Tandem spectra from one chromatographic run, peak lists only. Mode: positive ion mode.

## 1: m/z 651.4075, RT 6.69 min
651.4079:89 649.3940:100 595.3452:5 594.3303:5 593.3282:9 255.1198:4 237.1106:4 209.0795:4 181.0842:4 123.0416:5

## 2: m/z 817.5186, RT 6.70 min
817.5198:100 815.5441:4 814.5276:15 408.2442:5 407.2406:8 403.1963:4 360.2160:4 281.1345:4 255.1208:5 251.1239:3 223.0936:5 211.0945:5 209.0806:6 197.0766:5 193.0822:3 181.0817:3 137.0574:4 123.0425:8

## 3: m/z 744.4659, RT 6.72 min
744.4659:100 691.4230:1 690.4172:4 689.4069:2 688.4043:6 632.3367:1 614.3303:1 123.0418:1

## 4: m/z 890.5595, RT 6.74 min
890.5603:100 664.4113:19 663.4086:53 639.3895:7 628.3943:13 627.3868:25 441.2189:6 423.2039:6 255.1197:7 253.1047:7 247.1699:8 211.0938:6 209.0801:6 197.0788:8 195.0984:7 181.0840:7 137.0586:7 123.0421:14

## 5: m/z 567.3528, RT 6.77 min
317.1387:60 290.1479:19 289.1443:100 279.0871:19 275.1297:24 263.0932:27 261.1499:44 261.0757:42 243.0660:29 233.0815:74 219.0651:35 215.0708:80 205.0855:25 189.0902:20 187.0751:70 181.0850:23 173.0617:22 159.0803:18

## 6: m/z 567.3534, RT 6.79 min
335.1497:14 317.1392:41 290.1487:13 289.1443:100 275.1285:17 261.1500:37 261.0750:23 243.0665:26 235.0974:16 233.0817:46 216.0760:14 215.0713:81 205.0865:21 191.0704:16 187.0754:36 175.0758:16 173.0594:16 159.0811:18

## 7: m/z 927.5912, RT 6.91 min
927.5916:100 925.6215:1 705.4391:1 664.4116:2 663.4131:4 618.3932:1 617.3869:7 616.3831:16 408.2437:4 407.2416:20 360.2138:2 347.2068:2 280.1617:1 279.1594:3 266.1489:3 219.1229:6 151.0733:3 123.0421:2

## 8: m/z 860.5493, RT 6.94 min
860.5493:100 858.5339:8 805.4903:1 804.4861:3

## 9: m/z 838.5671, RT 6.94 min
532.2932:12 514.2802:32 504.2248:25 459.2222:13 458.2182:44 449.1638:13 448.1609:48 440.2089:16 430.1499:23 420.1668:31 412.2133:13 403.1589:22 402.1555:100 385.1486:12 384.1452:48 374.1595:24 356.1498:35 338.1392:18

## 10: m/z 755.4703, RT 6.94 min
755.4713:100 753.4558:2 700.4097:2 699.4102:3 505.2771:1 329.1455:1 319.0843:1 301.0698:1 267.1218:1 253.1050:1 237.1104:1 221.1148:1 197.0776:1 195.0991:1 193.0840:1 181.0831:1 137.0584:1 123.0409:1

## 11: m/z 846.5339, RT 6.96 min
846.5331:100 844.5765:27 843.5626:8 536.3216:8 535.3267:25 408.2464:6 407.2413:29 279.1581:19 266.1479:19 253.1025:5 237.1126:5 223.0935:5 211.0933:5 209.0817:5 197.0789:7 181.0833:7 137.0574:6 123.0435:10

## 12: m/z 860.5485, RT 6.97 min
860.5485:100 858.5338:34 805.4890:1 804.4851:3

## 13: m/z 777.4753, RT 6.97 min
777.4753:100 775.5239:1 774.5026:1 724.4322:2 723.4298:4 722.4091:2 721.4107:7 665.3510:1 649.3470:1 647.3389:1 279.1566:1 255.1181:1 197.0795:1 195.0994:1 123.0424:1

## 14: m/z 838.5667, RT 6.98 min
514.2791:51 504.2240:26 486.2872:29 459.2213:22 458.2180:65 456.2021:19 448.1603:45 440.2076:33 430.1506:22 420.1645:36 412.2136:28 403.1602:23 402.1554:100 384.1434:55 374.1589:27 356.1488:47 338.1390:63 310.1440:25

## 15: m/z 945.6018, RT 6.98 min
945.6014:100 943.6042:2 942.6116:4 941.6077:1 890.5326:1 889.5422:2 860.5542:1 858.5304:1 488.2880:1 407.2424:3 283.1165:1 271.1153:1 209.0795:1 207.1013:1 197.0761:1 195.1032:1 181.0819:1 123.0404:1

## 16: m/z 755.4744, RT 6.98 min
755.4710:100 753.4514:9 433.2221:15 423.1646:5 377.1590:14 375.1460:5 367.1031:13 359.1485:10 349.0926:6 339.1084:12 331.1537:6 321.0967:20 303.0866:10 293.1013:5 275.0916:8 257.0812:5 209.0805:5 123.0418:5

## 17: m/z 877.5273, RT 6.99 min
877.5276:100 875.4994:5 874.5145:7 777.4772:2 775.4597:3 487.2144:2 427.1981:2 385.1856:2 311.1511:3 255.1201:3 253.1422:2 251.1285:3 237.1107:3 223.0944:2 211.0932:3 209.0792:4 197.0790:2 137.0553:3

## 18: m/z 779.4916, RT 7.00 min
779.4917:100 777.4755:36 724.4318:2 723.4299:4 721.4147:2

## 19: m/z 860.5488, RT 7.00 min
860.5493:100 858.5344:24 805.4880:1 804.4877:3

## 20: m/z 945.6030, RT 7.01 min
945.6022:100 943.6007:1 942.6117:4 941.6127:3 889.5328:2 617.3874:1 488.3000:3 455.2267:1 408.2432:2 407.2416:6 383.2057:1 255.1214:1 209.0780:2 197.0796:1 195.1002:1 181.0854:1 137.0589:1 123.0433:1

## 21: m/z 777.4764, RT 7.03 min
777.4763:100 724.4354:1 723.4283:5 722.4160:2 721.4116:5 703.4072:1 649.3575:1 647.3384:1 405.2274:1 279.1572:1 257.0829:1

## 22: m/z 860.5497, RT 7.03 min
860.5480:100 858.5331:19 805.4921:2 804.4824:4 780.5004:1 471.2183:1 407.2398:3 311.1461:2 279.1584:4 267.1211:2 266.1514:3 237.1087:2 209.0781:2 195.0995:3 181.0833:2 151.0742:2 137.0567:2 123.0405:4

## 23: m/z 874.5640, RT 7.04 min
874.5640:100 872.5494:93

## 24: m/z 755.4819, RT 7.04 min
699.4083:15 507.2974:21 479.3037:17 434.2279:11 433.2231:36 406.2304:11 405.2285:65 377.2348:12 377.1587:14 359.1497:31 349.1647:18 332.1581:10 331.1548:47 303.1598:19 303.0872:18 275.0914:17 257.0815:100 229.0867:25

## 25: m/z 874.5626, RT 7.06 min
874.5626:100 872.5486:92

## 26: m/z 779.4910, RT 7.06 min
779.4908:100 777.4731:9 724.4312:2 723.4282:4 649.3546:1 322.1629:1 181.0836:1 123.0425:1

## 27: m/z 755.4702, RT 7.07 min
755.4698:100 753.4580:2 700.4104:1 699.4067:3 507.2968:1 433.2220:1 405.2278:2 377.2363:1 377.1585:1 359.1499:1 331.1549:3 321.1010:1 303.1612:1 275.0912:1 257.0807:4 229.0863:1 209.0784:1 123.0418:1

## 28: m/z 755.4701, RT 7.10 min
755.4704:100 753.4588:1 700.4094:2 699.4075:5 625.3315:1 209.0792:1 197.0779:1 123.0423:1

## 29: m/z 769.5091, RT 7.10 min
463.2341:16 446.2271:16 445.2224:56 435.1659:24 407.1709:16 390.1642:15 389.1601:70 379.1034:61 371.1501:29 361.0932:21 351.1078:57 343.1548:19 334.1014:18 333.0979:100 315.0870:58 305.1022:22 287.0920:31 269.0813:17

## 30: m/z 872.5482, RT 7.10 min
872.5497:100 818.4984:1 816.4808:3 792.4944:4 791.4907:9 619.4158:1 483.2535:1 397.1812:1 285.1326:1 269.1342:1 255.1230:2 253.1073:1 251.1269:1 237.1117:1 209.0786:2 181.0802:1 137.0590:1 123.0425:2

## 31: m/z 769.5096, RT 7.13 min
767.4716:23 463.2335:17 446.2269:20 445.2221:65 435.1660:24 417.2286:17 389.1590:72 379.1025:55 371.1513:34 361.0934:23 351.1082:52 343.1544:23 334.0997:17 333.0978:100 315.0871:61 305.1022:18 287.0933:34 269.0811:26

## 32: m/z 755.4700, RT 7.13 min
755.4695:100 753.4564:4 409.2184:5 387.1984:4 381.1891:4 369.1883:4 293.1378:4 267.1198:4 265.1024:4 255.1213:7 237.1095:7 223.0954:5 211.0973:5 209.0802:8 195.0980:6 181.0835:4 137.0572:5 123.0413:10

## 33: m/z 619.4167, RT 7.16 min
619.4183:100 617.5311:1 617.4027:12 616.4902:1 564.3647:2 563.3552:5 561.3402:1 540.0024:3 339.1780:1 329.1566:1 313.1612:2 307.1523:1 255.1203:1 209.0770:2 195.0979:2 193.0841:1 181.0826:2 137.0576:2

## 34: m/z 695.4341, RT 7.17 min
491.3015:16 445.2202:15 417.2263:32 389.2312:17 371.1508:23 361.1630:14 344.1585:14 343.1536:45 315.1591:33 295.1513:13 287.0864:14 270.0838:24 269.0809:100 251.1257:16 241.0854:45 227.0700:16 197.0789:13 123.0398:21

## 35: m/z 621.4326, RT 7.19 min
621.4327:100 619.4194:39 618.5151:4 565.3796:3 540.0065:2 338.2825:2 329.1532:2 323.1476:2 255.1203:2 193.0822:2 181.0845:3 123.0409:3

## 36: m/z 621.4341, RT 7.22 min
621.4335:100 619.4201:17 618.5118:1 566.3823:2 565.3745:4 563.3561:1 540.0065:3 477.9917:1 351.1803:1 341.1570:1 329.1562:1 323.1454:2 313.1612:2 295.1553:2 193.0841:1 181.0846:2 137.0565:2 123.0423:2

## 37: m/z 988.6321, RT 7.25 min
988.6321:100 986.6147:8 933.5662:1 932.5671:2

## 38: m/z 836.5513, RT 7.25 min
836.5519:100 762.4789:6 735.4827:5 734.4808:12 689.4034:11 688.4044:32 660.4072:5 633.4161:5 632.4147:4 632.3406:6 558.3495:7 530.2788:4 456.2068:4 428.2114:3 255.1225:5 197.0788:5 137.0568:4 123.0408:6

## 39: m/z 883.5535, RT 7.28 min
883.5540:100 881.6263:2 881.5386:9 828.4956:1 827.4938:3 499.2501:1 439.1966:1 409.2162:1 293.1412:1 251.1244:1 209.0785:1 197.0796:1 123.0409:1 121.0605:1

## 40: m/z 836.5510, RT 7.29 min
836.5521:100 763.4824:3 762.4821:3 735.4819:5 734.4821:9 689.4085:7 688.4058:23 660.4050:3 632.4152:3 632.3488:3 587.3408:3 586.3362:9 558.3448:6 513.2685:3 512.2659:5 486.2863:3 484.2742:5 123.0417:3

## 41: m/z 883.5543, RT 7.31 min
883.5543:100 881.6330:4 881.5404:10 828.4927:1 827.4952:2 459.2343:1 411.2327:1 409.2238:1 375.1138:1 325.1634:1 283.1125:1 267.1217:1 237.1084:1 209.0784:1 197.0787:1 195.1015:1 137.0582:1 123.0427:2

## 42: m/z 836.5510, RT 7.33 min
836.5531:100 689.4084:10 688.4064:22 443.2255:7 438.1947:7 403.1983:10 399.1965:7 385.1837:9 369.1862:10 311.1457:7 295.1541:7 255.1193:10 237.1071:10 209.0773:10 197.0772:15 181.0856:16 137.0581:17 123.0422:14

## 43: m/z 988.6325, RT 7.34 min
988.6324:100 986.6159:10 933.5686:1 932.5686:2 557.2974:1 511.2496:1 501.2624:1 459.2144:1 237.1036:1 179.0677:1 123.0411:1

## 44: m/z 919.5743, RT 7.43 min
919.5734:100 864.5090:1 863.5114:2

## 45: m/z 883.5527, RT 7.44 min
883.5535:100 881.5342:2 828.4967:1 827.4877:3 753.4197:1 487.2346:1 237.1069:1 197.0789:1 181.0847:1 123.0420:1

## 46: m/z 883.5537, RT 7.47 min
883.5541:100 881.5487:2 828.4962:1 827.4966:2 323.1431:1 295.1537:1 267.1228:1 255.1194:1 251.1253:1 237.1081:1 223.0950:1 209.0789:1 195.0998:1 193.0843:1 181.0847:1 179.1046:1 137.0573:1 123.0415:1

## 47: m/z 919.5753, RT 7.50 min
919.5751:100 864.5193:1 863.5134:3 407.2397:1 279.1564:1 266.1503:1

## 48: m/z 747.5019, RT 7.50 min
747.5019:100 745.4866:14 692.4467:1 691.4365:3 403.1960:1 387.1912:1 385.1841:1 341.1583:1 329.1570:1 311.1454:1 283.1175:1 255.1189:1 237.1114:1 209.0798:1 197.0784:1 181.0853:1 137.0572:1 123.0422:2

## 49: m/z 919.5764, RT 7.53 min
919.5762:100 864.5166:1 863.5147:2 266.1493:1

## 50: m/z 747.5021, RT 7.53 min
747.5010:100 745.4882:14 692.4425:1 691.4398:3 689.4185:1 387.1969:1 385.1879:1 329.1589:1 311.1494:1 267.1186:1 255.1214:1 223.0972:1 209.0794:1 195.0996:1 193.0849:1 181.0838:1 137.0585:1 123.0420:1

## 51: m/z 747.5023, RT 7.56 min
747.5024:100 745.4853:10 693.4505:1 692.4433:1 691.4356:3 403.1934:1 387.2010:1 385.1866:1 329.1584:1 269.1357:1 255.1207:1 237.1097:1 209.0781:1 197.0778:1 195.0999:1 181.0845:1 137.0571:1 123.0415:2

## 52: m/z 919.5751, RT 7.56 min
919.5749:100 916.6164:1 864.5241:2 863.5149:2 341.1550:1 311.1494:1 283.1149:1 279.1547:1 269.1388:1 267.1207:1 255.1185:1 211.0941:1 209.0801:1 197.0788:1 181.0848:1 179.1000:1 137.0573:1 123.0422:2

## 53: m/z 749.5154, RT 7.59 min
749.5151:100 747.5005:59 693.4506:3

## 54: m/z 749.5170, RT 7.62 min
749.5162:100 747.5009:21 694.4568:1 693.4558:3 279.1542:1 255.1217:1 209.0790:1 197.0803:1 181.0825:1 137.0575:1 123.0412:1

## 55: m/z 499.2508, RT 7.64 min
499.2482:31 369.1921:26 295.1497:26 293.1378:27 267.1183:27 255.1200:38 253.1366:27 237.1087:46 235.1324:23 223.0947:24 209.0790:31 197.0768:25 195.0991:66 193.0837:29 181.0836:64 165.0526:22 137.0575:43 123.0421:100

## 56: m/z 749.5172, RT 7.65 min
749.5173:100 747.5027:12 694.4611:1 693.4526:4 619.3854:1 387.1991:1 385.1800:1 329.1593:1 313.1590:1 295.1544:1 267.1230:1 255.1192:1 237.1120:1 211.0949:1 197.0754:1 195.0991:1 181.0846:1 123.0417:1

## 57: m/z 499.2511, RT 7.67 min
499.2539:32 369.1884:32 295.1513:33 267.1228:28 255.1221:77 253.1085:25 237.1095:69 235.1315:35 223.0934:39 209.0780:34 197.0805:32 195.0985:62 183.0631:33 181.0829:98 179.0678:27 137.0564:45 123.0415:100 121.0628:25

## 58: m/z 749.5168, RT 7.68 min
749.5171:100 747.5021:16 694.4604:1 693.4515:3 403.1938:1 387.2013:1 385.1856:2 329.1584:2 269.1020:1 255.1201:2 251.0910:1 237.1102:1 209.0787:2 197.0796:1 195.1011:1 181.0842:2 137.0582:2 123.0421:2

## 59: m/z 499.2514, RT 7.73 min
497.2415:17 369.1904:31 295.1542:29 267.1209:17 255.1235:29 253.1036:17 251.1266:23 239.0913:18 237.1111:40 223.0956:25 209.0793:31 197.0795:28 195.1009:37 193.0851:22 181.0836:65 137.0580:31 123.0420:100 121.0627:34

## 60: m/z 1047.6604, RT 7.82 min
1047.6603:100 992.6047:1 991.6018:1 477.2238:1 285.1355:1 255.1197:1 253.1098:1 251.1261:1 237.1128:1 177.0882:1 137.0600:1 123.0425:1

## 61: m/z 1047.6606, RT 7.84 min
1047.6608:100 993.6219:1 992.5946:1 991.5981:1 351.1791:1 341.1567:1 313.1671:1 283.1499:1 269.1391:1 211.0955:1 195.1032:1 181.0851:1 137.0564:1 123.0416:1

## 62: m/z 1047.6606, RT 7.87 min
1047.6597:100 992.6109:1 991.5901:2 571.2701:1 489.2200:1 479.2210:1 369.1904:1 353.1949:1 323.1448:1 283.1120:1 277.1440:1 255.1214:1 251.1243:1 239.0843:1 211.0958:1 195.1018:1 181.0843:1 137.0576:1

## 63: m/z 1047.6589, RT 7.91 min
1047.6586:100 1044.7092:1 992.5985:1 991.5939:2 473.2350:1 441.2231:1 296.1569:1 295.1522:1 293.1352:1 283.1129:1 267.1175:1 255.1192:1 239.1259:1 237.1073:1 211.0992:1 197.0782:1 195.1024:1 165.0540:1

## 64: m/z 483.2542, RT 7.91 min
483.2559:40 311.1482:26 295.1514:41 279.1224:34 255.1210:26 251.1250:31 237.1106:74 235.1321:43 223.0944:41 209.0812:34 197.0772:26 195.0983:42 181.0839:55 179.0678:28 137.0548:25 123.0412:100 122.0968:47 121.0619:36

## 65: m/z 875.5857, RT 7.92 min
875.5857:100 873.5702:13 819.5199:3 515.2400:2 329.1596:2 311.1474:1 295.1511:1 269.1333:2 267.1226:1 255.1133:1 253.1053:3 209.0785:3 197.0789:2 195.0994:2 181.0822:2 165.0547:1 137.0580:3 123.0422:3

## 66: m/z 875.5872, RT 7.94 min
875.5867:100 873.5735:14 819.5307:2 441.2054:1 425.2121:1 401.2216:1 387.1987:1 337.1600:1 265.1141:1 255.1216:2 253.1058:2 251.1266:1 223.0961:1 197.0794:1 181.0848:2 164.0824:1 137.0579:2 123.0416:1

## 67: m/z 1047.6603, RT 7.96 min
1047.6599:100 1045.5376:3 666.3422:2 597.3007:3 561.2502:2 557.3015:3 547.2927:2 529.2570:2 515.2007:2 489.2375:3 357.1548:3 255.1209:2 211.1017:4 197.0789:3 195.0936:3 181.0840:2 137.0580:4 123.0409:4

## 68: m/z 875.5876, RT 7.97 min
875.5873:100 873.5708:11 819.5173:2 443.2309:2 387.2051:1 325.1601:1 283.1162:1 267.1217:2 255.1221:1 253.1434:1 253.1068:2 251.1253:1 223.0966:1 197.0782:2 195.0993:1 181.0833:2 137.0565:2 123.0425:3

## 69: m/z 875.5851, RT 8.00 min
875.5840:100 873.5709:7 819.5255:2 459.2188:2 443.2230:2 325.1595:1 309.1653:1 295.1523:2 269.1360:1 253.1405:2 253.1043:1 237.1089:1 209.0764:2 195.0968:2 181.0830:2 179.1050:1 137.0578:1 123.0424:3

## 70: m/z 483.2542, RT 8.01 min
483.2610:31 353.1920:31 351.1769:40 309.1678:26 295.1544:46 267.1241:31 253.1425:24 237.1093:100 235.1315:36 209.0809:32 193.0822:39 183.0635:36 181.0845:70 179.0701:24 137.0578:38 123.0418:88 122.0996:24 121.0619:30

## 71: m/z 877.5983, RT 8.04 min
877.5992:100 875.5839:44 874.5722:3 873.5745:2 821.5319:3 455.2267:2 211.0930:2 209.0800:2 195.0986:2 181.0844:4 137.0570:3 123.0415:4

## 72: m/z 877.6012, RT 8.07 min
877.6002:100 875.5838:22 821.5456:2 477.2339:1 443.2242:1 385.1857:2 367.1748:1 283.1167:1 269.1354:2 255.1199:1 237.1088:2 211.0942:2 209.0810:2 197.0801:2 195.0956:2 181.0833:2 137.0576:2 123.0400:2

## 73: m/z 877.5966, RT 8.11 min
877.5971:100 875.5798:19 821.5367:2 461.2288:1 459.2155:2 443.2309:2 295.1573:1 267.1170:1 251.1220:1 237.1073:2 211.0899:1 209.0784:2 197.0784:2 181.0815:2 165.0501:1 164.0796:1 137.0546:3 123.0420:4

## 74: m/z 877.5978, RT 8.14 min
877.5991:100 875.5796:23 875.3964:3 459.2143:3 443.2202:3 413.1674:3 385.1845:3 329.1528:4 269.1347:3 255.1170:4 237.1103:3 211.0925:4 209.0778:5 197.0784:5 195.0979:4 193.0848:3 137.0560:5 123.0416:7

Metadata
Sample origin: Coniochaeta discospora
Acquired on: impact HD
Study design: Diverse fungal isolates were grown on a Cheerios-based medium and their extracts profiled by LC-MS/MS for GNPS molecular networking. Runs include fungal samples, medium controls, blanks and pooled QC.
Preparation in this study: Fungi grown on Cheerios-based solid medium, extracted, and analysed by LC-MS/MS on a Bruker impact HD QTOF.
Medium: Cheerios-based medium
Material: fungal culture extract
Dataset: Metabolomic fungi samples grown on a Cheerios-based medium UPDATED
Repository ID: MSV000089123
